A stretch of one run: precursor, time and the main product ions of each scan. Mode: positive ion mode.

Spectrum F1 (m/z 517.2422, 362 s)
55.0547	1
60.0187	1
77.9853	1
83.0865	1
91.9539	1
128.8731	1
159.0362	1
194.7691	1
211.1236	4
212.1309	2
225.1384	1
239.0160	1
251.0179	35
252.0258	2
265.0330	1
276.0252	9
277.0339	3
278.0423	1
281.2032	2
289.0355	1
290.0401	1
291.0489	6
295.2164	1
304.0592	1
347.1122	2
360.0627	1
419.0831	1
419.1332	12
508.3752	1
517.2422	100

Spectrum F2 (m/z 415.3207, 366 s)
67.0548	6
81.0700	19
83.0858	8
93.0698	9
95.0856	25
101.0598	18
105.0702	8
107.0856	13
109.1012	23
113.0964	6
119.0856	100
121.1013	19
123.1171	6
129.0546	11
133.1010	11
135.1169	19
145.1014	9
147.1167	19
149.1326	16
159.1169	11
161.1325	21
163.1481	10
173.1331	7
175.1483	12
189.1646	7
201.1637	9
203.1796	9
215.1795	17
229.1964	7
243.2102	9
257.2268	6
279.1944	10
305.2115	12
333.2425	6
397.3109	10
415.3241	86

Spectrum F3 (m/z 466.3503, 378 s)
363.2869	30
379.2818	100
466.3502	23

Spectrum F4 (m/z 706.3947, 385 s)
52.9434	5
91.9577	6
148.0734	52
202.0838	18
233.1683	7
269.1623	13
323.1729	76
345.1448	21
404.2669	14
448.2571	79
479.9546	7
516.5791	7
573.3403	100

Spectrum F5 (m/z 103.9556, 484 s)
58.0657	19
60.0813	10
61.0398	1
62.9295	100
80.9400	1
103.9557	2

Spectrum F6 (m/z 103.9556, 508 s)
58.0656	17
60.0812	14
62.9295	100

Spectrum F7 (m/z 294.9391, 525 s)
67.0546	2
90.9767	28
158.9644	13
187.7929	3
193.0758	7
221.0711	38
226.9500	3
233.7436	3
249.0660	60
281.0556	100

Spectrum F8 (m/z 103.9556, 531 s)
58.0656	11
60.0813	7
62.9295	100

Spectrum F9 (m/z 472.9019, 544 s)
57.0704	9
64.9780	2
137.8301	1
171.8724	1
200.9525	2
207.0379	1
249.0676	28
305.1302	49
339.2357	1
361.1929	100
417.2024	2
417.2556	33

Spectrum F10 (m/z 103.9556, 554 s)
58.0656	12
60.0812	7
62.9295	100
82.0498	2

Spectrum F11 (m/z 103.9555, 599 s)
51.4633	5
60.0811	8
61.1946	6
62.9295	100

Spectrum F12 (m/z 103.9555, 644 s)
60.0813	8
62.9295	100
70.9804	4

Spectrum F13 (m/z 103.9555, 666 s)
60.0811	3
62.9295	100
103.9555	2

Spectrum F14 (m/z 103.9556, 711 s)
58.0657	4
60.0813	11
62.9295	100
103.9560	2

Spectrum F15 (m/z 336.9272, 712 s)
51.9591	1
64.9778	100
67.9253	1
200.9520	14

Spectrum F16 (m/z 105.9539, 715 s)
60.9869	7
64.9277	100
78.9973	15
80.9929	1
82.9380	1
97.0077	93
99.0033	10
100.9992	1
105.9540	2

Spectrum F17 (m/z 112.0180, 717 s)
57.9353	1
59.9307	2
70.9421	69
71.9406	5
79.9966	3
88.0044	12
88.9525	40
89.0020	100
95.0604	2
97.0096	5
98.0073	49
106.9630	10
107.0126	2

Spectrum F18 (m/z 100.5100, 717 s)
55.0547	1
56.9427	1
57.9353	30
58.9432	12
59.0609	7
59.9307	100
72.0811	1
72.9374	27
74.9355	2
75.9456	15
77.9410	1
88.0043	2
89.0020	25
90.9478	15
92.9466	1
93.9560	12
98.0073	14
98.9614	3

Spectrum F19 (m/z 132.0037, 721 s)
60.0813	3
62.9295	47
72.9375	100
73.0287	6
78.9979	2
79.9966	1
80.9929	3
86.0967	2
88.0044	66
89.0021	26
90.9034	53
90.9478	65
97.0095	36
98.0074	14
99.0033	48
100.0143	2
100.0245	4
103.9555	4
104.0088	4
106.0149	2
108.9139	7
108.9583	16
111.0203	1
113.9638	67
115.9641	11
116.9722	2
117.0141	1
117.9595	6
118.0352	1
118.9673	1
121.9663	41
122.0193	90
126.9244	4
132.0034	3

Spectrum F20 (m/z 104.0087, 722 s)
58.0656	4
60.9869	6
62.9295	45
78.9973	15
97.0078	100
99.0034	7

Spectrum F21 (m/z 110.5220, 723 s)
68.9430	1
72.9374	6
77.9990	17
87.0042	100
88.0042	10
90.9477	4
96.0094	6
97.0096	4
108.9584	2

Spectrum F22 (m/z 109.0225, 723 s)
51.9405	2
55.9349	2
67.9353	100
68.9355	2
68.9431	5
70.9422	2
72.9375	15
74.9978	1
77.0014	6
77.9990	9
85.9456	5
86.0066	61
87.0042	82
88.9524	2
90.9478	9
95.0118	6
96.0094	8
103.9560	3

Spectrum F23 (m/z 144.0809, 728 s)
62.9295	10
78.9972	1
84.9599	27
97.0077	8
98.0966	1
102.9704	6
103.9556	6
104.0086	3
116.9720	6
117.9797	1
120.9650	6
120.9806	3
121.9663	61
122.0193	100
134.0124	2
140.0299	1
144.0809	17

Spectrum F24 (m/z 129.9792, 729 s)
70.9421	5
71.9296	1
77.9990	11
78.9973	2
80.9316	1
84.0810	7
86.0064	5
87.0042	100
88.9526	13
96.0093	10
97.0077	16
106.9632	3
111.9684	5
113.9638	27
118.9673	1
120.0234	4
124.9735	1
125.9611	1
129.9790	3

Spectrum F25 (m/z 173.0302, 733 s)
90.9032	4
99.0037	11
99.0089	2
99.0212	2
122.0193	61
131.9297	3
131.9742	5
132.0038	12
149.9407	18
149.9845	3
150.0142	100
156.1387	3

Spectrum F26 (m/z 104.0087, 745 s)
58.0656	12
60.9869	5
62.9295	11
78.9973	14
97.0077	100
99.0033	8

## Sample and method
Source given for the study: environmental samples
Instrument: Q Exactive
Study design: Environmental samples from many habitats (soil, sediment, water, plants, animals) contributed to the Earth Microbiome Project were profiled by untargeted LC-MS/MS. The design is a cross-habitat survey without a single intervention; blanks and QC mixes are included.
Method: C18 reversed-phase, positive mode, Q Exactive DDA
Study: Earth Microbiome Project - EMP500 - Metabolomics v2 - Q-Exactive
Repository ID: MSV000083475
